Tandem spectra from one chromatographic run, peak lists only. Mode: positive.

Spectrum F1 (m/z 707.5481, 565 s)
707.5485:999 365.1369:847 704.4957:364 704.9952:258 703.9995:241 173.1533:199 366.1367:199 705.4825:159 115.1121:119 117.0927:119 255.2287:99 699.0306:93 264.2483:89 663.4398:89 307.2604:86 496.2654:86 273.2075:83 624.7280:83 301.2091:79 670.4691:76 706.0108:76 366.7646:73 141.1117:69 699.5456:69 704.3914:69 143.9076:66 301.9099:66 367.1502:66 451.3732:66 473.5057:66 669.4775:66

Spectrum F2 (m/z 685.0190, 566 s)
685.0183:999 173.1536:382 298.7402:279 231.1950:221 115.1122:210 233.1762:207 117.0900:168 327.7610:166 269.7198:145 214.1547:138 272.1944:111 299.2413:111 291.2170:91 356.7810:90 270.2228:89 175.1345:88 289.2375:87 241.1981:75 243.1762:68 349.2576:62 232.1977:58 301.2208:58 359.7635:58 485.3430:58 347.2788:53 250.2000:52 463.3591:52 270.7240:51 388.7829:51 251.1837:50 357.2935:50 598.4722:50 99.0807:49 272.7000:48 366.2976:48 328.2617:47

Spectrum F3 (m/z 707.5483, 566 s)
707.5459:999 365.1358:721 704.4970:272 704.9964:245 703.9943:193 173.1553:164 115.1110:155 366.1399:153 705.4762:110 699.5447:92 706.0031:70 234.1812:61 117.0911:57 705.7375:52 703.9429:50 350.7720:48 702.1400:46 704.3755:44 356.7889:42 695.6749:42 233.1725:40 423.3360:40 543.8555:40 685.5157:40 685.9501:40 284.2670:39

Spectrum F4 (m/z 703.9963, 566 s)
703.9965:999 365.1366:351 700.4899:202 699.9929:164 117.0901:97 669.9691:93 233.1738:84 366.1429:84 701.5237:75 281.2448:73 695.4824:69 695.9822:67 115.0791:65 685.0162:62 700.8727:56 655.9893:52 115.1108:50 512.8377:50 532.8994:50 669.4819:50 670.9736:50 686.0231:50 700.5419:50 173.1514:47 701.4236:47

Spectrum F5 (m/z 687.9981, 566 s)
685.0176:999 685.5203:781 173.1536:633 115.1114:366 269.7180:365 686.0182:315 687.9953:305 231.1954:240 298.7407:237 117.0895:218 233.1743:205 327.7592:144 289.2373:143 357.2862:132 272.1958:129 175.1330:128 270.2211:128 328.2656:119 356.7808:114 299.2401:99 232.1995:93 214.1541:89 234.1772:82 443.8492:79 243.1751:75 429.2821:72 414.8230:68 212.1789:67 502.3940:64 357.7902:61 174.1577:60 686.1041:60 116.1136:57 176.1344:57 388.2847:57 301.2195:55

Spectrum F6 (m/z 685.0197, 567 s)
685.0161:999 173.1534:486 231.1950:295 115.1109:267 269.7171:217 117.0910:193 298.7402:155 233.1743:153 289.2359:129 356.7823:108 327.7606:75 175.1316:73 301.2162:71 214.1577:71 115.0744:70 270.2188:62 272.1955:62 405.3155:60 347.2798:59 385.8009:58 241.1995:56 291.2160:54 328.2635:54 232.2001:53 429.2840:50 174.1559:49 159.1360:45 243.1758:42 299.2406:41 357.2838:40 330.7344:35 415.3232:35 270.7173:33 292.2179:33 330.2415:32 443.8435:31

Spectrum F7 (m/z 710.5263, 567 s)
707.5465:999 708.0486:734 708.5472:561 710.5248:322 707.4758:122 365.1351:114 706.9749:110 173.1526:68 117.0918:59 115.1108:58 707.9755:55 706.4728:47 231.1954:42 699.0275:42 685.5141:41

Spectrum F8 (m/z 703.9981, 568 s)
703.9944:999 699.9872:266 700.4938:247 365.1384:169 173.1534:129 115.1123:118 699.0355:116 700.9942:114 117.0900:65 695.9887:63 233.1762:61 699.5314:56 695.4799:51 701.4893:50 231.1905:42 685.0084:38 445.2545:37 443.2794:36 700.1227:36 701.0504:33 175.1319:31 701.9969:30 633.3988:29

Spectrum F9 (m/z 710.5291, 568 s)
708.0465:999 707.5465:914 708.5474:444 710.5251:361 707.4741:140 706.9741:98 365.1317:69 707.9705:69 706.4714:59 173.1539:56 117.0917:47 700.0222:46 699.5270:40

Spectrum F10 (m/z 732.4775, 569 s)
698.4846:999 698.9868:827 699.4869:336 732.4750:263 729.5355:162 730.8935:101 730.0493:99 699.5673:94 699.9865:92 337.1044:89 687.9865:85 730.5381:85 729.0471:80 713.9840:78 728.4696:73 438.7769:66 451.8203:66 381.9425:63 421.2965:63 714.8183:61 724.0706:61 554.0842:59 554.3837:59 599.4747:59 432.3083:56 108.0842:54 307.2424:54 397.8649:54 556.0562:54 600.4146:54 709.9946:54 728.5447:54 699.3915:52 249.2039:49 463.3542:49 523.3311:49

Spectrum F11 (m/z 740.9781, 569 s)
698.4869:999 740.9753:617 698.9826:535 699.4972:343 714.4810:183 706.9670:172 706.4730:137 302.1098:129 186.1244:121 316.1297:101 694.9975:101 736.1094:94 699.3652:90 713.9628:90 158.9566:86 370.8188:86 685.5117:86 700.5021:86 283.1180:82 525.3616:82 570.1055:82 573.9239:82 698.4086:82 698.6345:82 716.4799:82 734.6537:82 737.5612:82 738.4632:82 369.2316:74 570.7988:74 571.4545:74 576.8187:74 715.4453:74 715.9554:74 719.7757:74 737.3830:74

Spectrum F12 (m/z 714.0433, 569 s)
711.0250:999 710.5265:930 710.0248:426 711.5270:364 714.0430:181 685.0186:117 685.5174:117 711.8887:102 712.0295:90 117.0917:78 709.4308:71 671.4722:69 712.1152:67 712.2323:67 293.1986:62 330.2436:62 686.1157:62 711.2189:62 679.4607:59 177.0932:57 687.8770:57 705.0288:57 709.5126:57 244.1578:55 539.4310:55 544.8566:55 548.8155:55 231.2010:52 280.8477:52 544.7498:52

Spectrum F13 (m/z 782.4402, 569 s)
698.4849:999 698.9880:727 699.4860:479 700.4980:94 699.9857:55 780.5563:55 697.0053:44

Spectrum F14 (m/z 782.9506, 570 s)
698.4857:999 698.9871:843 699.4879:327 699.9930:160 700.4862:96 697.5063:73 698.8052:64 706.4584:62 692.2068:58 707.4876:54 698.9162:45 446.6919:42 365.1628:40 697.8834:40 701.0669:40 703.9155:40 707.9830:40 779.2296:40 779.9777:40 781.1399:40

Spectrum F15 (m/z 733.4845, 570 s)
698.9858:999 698.4858:892 699.4897:525 733.4879:137 730.5296:123 699.9901:120 731.5197:112 173.1557:110 700.4966:104 713.4686:90 233.1795:85 731.1230:82 357.3595:77 269.2499:74 705.8844:74 370.8303:71 730.5714:71 564.8721:66 687.5094:66 721.5265:66 725.5214:66 123.0770:63 467.2999:63 206.1319:60 686.0117:60 689.5991:60 714.4500:60 731.5598:60 116.0814:57 310.2399:57 511.0421:57 532.2608:57 547.8541:57 551.8915:57 729.5380:57 730.9091:57

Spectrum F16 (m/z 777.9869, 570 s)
698.4829:999 698.9868:602 699.4924:340 696.5073:262 696.0135:179 775.5578:125 699.9896:105 697.5127:98 775.0654:92 693.5334:71 694.5206:67 115.1097:65 697.9854:65 776.0766:63 233.1688:60 700.5017:58 774.9548:56 173.1511:54 740.9728:47 697.0110:45 189.1720:43 321.8574:43 586.2640:43 699.3969:43 133.1040:42 260.0631:42 735.2576:42

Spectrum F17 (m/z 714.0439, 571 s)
710.5229:999 711.0266:664 711.5327:508 710.0224:368 685.0145:125 685.5126:98 714.0408:86 712.5244:79 712.0256:73 175.1316:71 686.0185:71 357.2693:63 115.1145:59 249.1004:54 535.7433:54 711.3091:54 328.2701:52 360.2631:52 703.0770:52 711.8962:52 174.1502:50 581.4023:50 289.7466:48 337.1038:46 348.2885:46 385.7990:46 549.8290:46 700.0806:46 200.1586:44 672.6784:44

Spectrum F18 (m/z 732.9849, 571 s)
698.4849:999 698.9851:930 699.4865:573 732.9791:264 699.9870:183 731.2395:129 730.5438:126 730.9005:117 713.9680:114 730.9400:87 699.0970:84 707.3904:84 147.0728:81 117.0903:75 699.9225:75 726.7587:75 175.1275:72 234.1747:72 235.1889:69 269.2484:69 269.7118:69 449.3387:69 503.3138:69 685.5071:69 729.5422:69 173.1524:66 468.3189:66 616.9444:66 698.2844:66 713.4646:66 115.1130:63 494.1054:63 265.1697:60 310.2748:60 391.1674:60 504.8181:60

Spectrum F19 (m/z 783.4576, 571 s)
698.9853:999 698.4862:756 699.4892:480 699.9979:217 706.4608:108 700.5043:71 704.5009:61 706.5129:57 781.5994:56 732.4781:45 326.2666:43 781.8622:43 173.1546:40 346.7799:40 697.5156:40 753.4720:40 758.4738:40 779.4069:40

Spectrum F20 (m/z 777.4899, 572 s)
698.4854:999 698.9884:936 696.5101:403 699.4830:264 696.0054:186 697.0118:184 699.9875:180 775.5488:178 775.0569:134 173.1552:132 706.4760:111 694.0386:102 117.0918:87 775.4572:87 697.5090:82 693.5283:80 694.5483:78 773.5767:69 127.1464:59 429.2859:59 605.2227:56 449.8362:54 270.8689:52 409.7585:52 677.5031:52 700.3245:52 505.8460:50 698.9257:50 339.1986:48 359.2599:48 716.9407:48 774.9534:48 256.1088:46 309.2775:46 697.4390:46 734.9554:46

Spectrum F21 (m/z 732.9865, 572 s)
698.4837:999 698.9874:679 699.4838:498 732.9793:279 699.9854:245 713.4742:193 730.0325:161 698.5920:127 729.9548:109 730.5637:95 368.2730:86 540.0773:86 700.5031:83 728.5389:81 173.1485:75 231.1208:75 269.7149:75 728.9736:72 143.1355:69 525.3704:69 690.5803:69 234.1776:66 687.4699:66 691.4322:66 729.5355:66 730.9053:66 261.1091:63 457.6964:63 637.2017:63 233.1716:60 308.2467:60 698.8583:60

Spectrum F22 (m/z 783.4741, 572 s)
698.4860:999 698.9886:751 699.4880:559 699.9893:322 783.4672:150 781.6116:120 700.9956:96 700.4960:78 706.9697:74 741.4751:72 342.2481:57 708.4798:52 233.1747:50 344.2187:50 502.3728:50 701.2114:50 717.4621:50 553.3726:48 698.6723:48 696.9954:46 435.0655:44 438.3395:44 563.3813:44 599.2699:44 650.4034:44 693.6925:44 701.5221:44 699.6171:41 739.7924:41 772.0914:41

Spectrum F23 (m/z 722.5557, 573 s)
722.5535:999 685.0127:153 115.1126:118 714.5205:108 231.1985:101 283.2634:97 117.0935:87 329.2293:87 356.7774:87 685.9185:87 241.2033:80 307.2544:80 381.1273:80 719.5450:80 366.1401:76 426.7994:76 427.3253:76 714.0341:76 720.9183:76 588.8813:73 720.5422:73 243.9468:69 412.3952:69 510.4224:69 558.5067:69 685.3562:69 698.9755:69 175.1330:66 233.1715:66 444.3506:66

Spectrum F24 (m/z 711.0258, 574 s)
708.0484:999 707.5449:551 708.5492:526 711.0270:234 709.0526:172 365.1350:127 707.4698:90 115.1114:85 706.9775:84 173.1543:84 699.0231:66 699.5270:50 231.1976:46 707.9761:46

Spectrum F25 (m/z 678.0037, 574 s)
365.1355:999 337.1049:790 173.1543:713 231.1959:341 115.1109:333 233.1761:282 349.2581:269 676.5015:230 366.1390:205 234.1771:162 338.1115:162 407.2980:158 465.3444:158 581.4255:158 291.2173:154 675.4907:145 117.0917:141 176.1342:141 174.1571:137 639.4683:137 261.2026:124 466.3337:124 115.0833:120 311.9865:120 387.2833:111 386.2954:107 440.9999:107 215.1576:102 232.1902:102 261.7203:102 483.3442:102 532.3667:102 129.0570:98 307.2576:98 339.3418:98 102.0667:94

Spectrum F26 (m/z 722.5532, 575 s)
722.5527:999 714.5387:124 117.0901:95 173.1559:90 714.8828:75 159.1401:73 115.0726:67 714.0310:67 115.1117:62 347.2801:60 429.2798:60 298.7399:55 327.7584:46 679.4581:44 157.1185:42 231.1969:42 206.1349:41 197.1073:39 656.3097:39 141.1163:38 174.1530:38 435.1201:38 558.9062:38 720.6454:38 417.8069:36 685.0231:36 715.5528:36

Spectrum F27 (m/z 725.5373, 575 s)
722.5511:999 723.0528:865 723.5580:498 725.5331:472 173.1530:190 115.1102:141 233.1725:124 117.0913:102 722.3081:79 503.3574:77 231.1935:73 722.9269:73 715.0484:71 116.1158:68 714.0304:68 269.7159:66 496.3846:64 174.1608:62 175.1320:62 337.0966:60 365.1382:59 269.8656:57 723.9376:57 723.8900:55 485.3329:51 559.4656:51 723.3298:51 157.1281:48 540.0782:48 243.1711:46 380.2740:46 445.3105:46 722.7858:46

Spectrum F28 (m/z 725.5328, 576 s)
722.5503:999 723.0519:780 725.5304:613 723.5554:343 173.1544:93 117.0910:72 233.1718:70 115.1110:67 714.0410:61 231.1953:52 175.1315:49 369.2572:44 116.1141:43

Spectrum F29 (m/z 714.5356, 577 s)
714.5396:999 173.1533:544 269.7234:398 231.1955:325 272.1957:317 115.1123:276 356.7817:268 711.5530:268 101.0959:260 233.1815:252 711.2134:244 712.2300:244 175.1301:236 302.2411:236 712.4918:236 177.1143:227 327.7637:227 484.3430:227 298.7530:219 685.0067:219 711.2505:219 330.2326:211 545.8732:211 394.8131:203 427.2919:203 663.6844:203 360.2554:195 712.8856:195 299.2449:187 512.8457:187 711.0363:187 117.0906:179 159.1441:179 307.2628:179 347.2743:179 357.2841:179

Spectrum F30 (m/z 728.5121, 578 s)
725.5298:999 725.0301:731 726.0322:562 728.5124:231 726.5320:167 173.1526:42 717.0178:42

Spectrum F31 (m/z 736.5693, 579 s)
736.5613:999 734.0182:182 733.0204:172 733.5183:160 116.1134:84 734.5244:81 173.1533:78 115.1117:77 735.0362:68 699.4858:54 117.0889:50 387.0374:46 719.5001:44 730.5236:40 339.7331:38 728.5663:38 265.0756:37 734.7883:37 734.8936:37 177.1459:34 237.0646:34 327.7656:34 243.9513:32 733.2471:32

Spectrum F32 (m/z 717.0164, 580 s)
714.0359:999 714.5405:694 173.1512:654 717.0130:317 715.0425:284 298.7393:246 231.1953:226 115.1109:206 269.7169:198 233.1743:151 117.0920:148 243.1721:143 175.1342:120 174.1582:105 356.7783:105 357.2810:99 289.2345:98 347.2776:84 241.1976:76 270.7228:75 299.2461:75 328.2727:72 405.3180:69 291.2104:67 330.2378:63 386.8067:63 427.2971:61 531.3982:61 714.9319:58 176.1339:56 232.1946:55 328.7654:53 385.8041:53 713.5292:53 715.4860:52 429.2851:50

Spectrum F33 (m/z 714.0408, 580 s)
714.0380:999 173.1528:428 231.1951:224 115.1110:173 117.0912:126 269.7189:116 327.7612:116 233.1747:115 298.7381:107 243.1744:87 289.2370:76 356.7834:66 115.0741:60 291.2157:60 347.2761:56 328.2629:55 330.2425:54 405.3177:52 159.1390:49 272.1955:49 272.6965:42 301.2195:42 185.1326:41 385.8022:41 395.3070:40 543.3851:39 407.2999:38 430.2889:38 101.0952:37 232.1961:37 336.7641:37 359.2647:37 386.3067:37 502.3856:37 299.7455:35 473.3705:34

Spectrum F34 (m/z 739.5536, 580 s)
736.5672:999 737.0707:916 737.5722:526 736.4982:311 736.9985:133 735.9969:92 117.0905:82 115.1123:80 173.1534:75 233.1747:64 735.4872:64 289.2366:59 737.5098:57 714.0314:56 728.0587:53 737.4633:44 532.0311:42 714.3714:42 737.8416:42 271.1241:41 700.7272:41

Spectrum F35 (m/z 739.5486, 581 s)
736.5645:999 737.0701:850 737.5704:371 739.5458:316 735.9901:196 736.4995:187 735.4885:100 173.1531:72 737.0012:65 115.1125:45

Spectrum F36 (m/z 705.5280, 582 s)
365.1341:999 173.1533:769 231.1936:743 115.1114:415 291.2187:268 349.2555:230 175.1326:196 233.1725:190 366.1411:132 203.1664:127 702.5197:124 249.2083:118 405.3205:118 581.4210:118 703.9967:118 174.1547:115 117.0920:98 541.3790:98 234.1762:89 698.8554:86 407.2994:81 108.0863:75 289.2392:72 290.2308:72 159.1401:69 232.1890:69 261.7137:69 350.2566:69 189.1119:66 358.2771:66 702.1914:63

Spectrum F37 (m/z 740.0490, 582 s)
737.0696:999 736.5656:619 737.5712:468 738.0706:361 740.0486:338 736.4951:177 736.9978:128 736.0008:110 173.1548:102 115.1117:68 175.1342:50 738.4955:43

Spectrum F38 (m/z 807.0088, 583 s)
727.5087:999 728.0099:519 725.0287:322 725.5275:251 728.5106:219 726.0372:172 723.0548:168 804.5626:158 723.5533:109 727.7991:87 117.0909:83 803.9785:83 804.0671:73 726.5382:69 722.5458:67 727.6115:65 727.0431:63 729.0236:61 242.0654:59 729.5130:59 133.0856:51 272.1926:51 186.1218:49 735.4894:49 101.0948:47 715.0258:47 726.7108:47 110.1027:45 243.9373:45 724.0383:43 770.0052:43 771.2858:43 803.5194:43 231.1876:41 257.1919:41 550.4866:41

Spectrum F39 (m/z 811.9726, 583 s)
728.0090:999 727.5068:949 728.5106:328 729.0158:231 735.4878:107 811.9753:97 115.0768:76 808.4583:73 810.4154:68 328.7422:66 298.2794:63 511.3703:58 597.7091:58 735.5487:58 129.0343:55 339.1987:55 643.4709:55 729.5054:55 810.1118:55 515.3028:52 544.4391:52 564.3903:52 646.9657:52 725.5160:52 727.0482:52 727.1696:52 731.4833:52 733.5173:52 227.2024:50 248.1411:50 269.2289:50 728.2012:50 744.9810:50 809.4365:50 726.5396:47 730.0098:47

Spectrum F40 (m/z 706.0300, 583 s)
173.1536:999 365.1359:898 231.1956:741 115.1124:513 233.1740:490 117.0893:471 175.1309:363 289.2388:303 291.2164:299 349.2550:299 366.1385:296 639.4691:191 407.3004:180 232.1987:135 465.3512:131 292.2313:123 115.0767:120 191.1682:116 702.5257:116 581.4289:112 405.3353:109 503.3636:109 532.3807:109 289.1979:105 118.0935:101 333.2713:97 337.1115:97 379.6811:97 159.1356:94 281.2480:94

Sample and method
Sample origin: Homo sapiens
Mass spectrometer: maXis
Material: skin swab
Title: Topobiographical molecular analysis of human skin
